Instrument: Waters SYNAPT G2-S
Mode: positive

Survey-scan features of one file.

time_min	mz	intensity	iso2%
0.78	357.118	1.1e4	-
0.78	416.077	9.0e3	-
0.78	280.046	8.3e3	-
0.78	249.095	8.1e3	19
0.78	238.061	7.2e3	-
0.78	291.045	7.0e3	-
0.78	396.103	6.9e3	-
0.80	114.067	2.8e5	-
0.80	301.048	3.2e4	-
0.80	339.003	8.1e3	-
0.93	339.068	2.1e4	10
0.93	115.070	1.4e4	-
0.95	264.118	9.9e3	-
1.05	715.158	2.1e4	-
1.07	320.073	3.9e4	-
1.07	174.076	2.8e4	-
1.07	282.118	2.6e4	-
1.07	304.100	1.9e4	-
1.07	150.076	1.3e4	-
1.07	132.066	1.1e4	-
1.08	246.097	7.8e3	-
1.10	281.072	7.2e3	-
1.13	730.204	1.1e4	-
1.15	751.229	3.0e5	11
1.15	240.253	2.3e4	-
1.15	1117.331	1.2e4	23
1.19	842.244	1.5e4	19
1.20	420.155	6.8e3	-
1.22	263.110	8.8e5	2
1.22	437.121	7.5e4	10
1.22	379.115	5.9e4	-
1.22	436.129	2.9e4	-
1.22	421.147	2.3e4	-
1.22	363.142	1.9e4	-
1.22	378.119	1.4e4	-
1.22	247.136	1.4e4	-
1.22	527.188	1.3e4	-
1.22	171.063	9.2e3	-
1.24	279.083	6.2e5	8
1.24	395.075	7.8e3	-
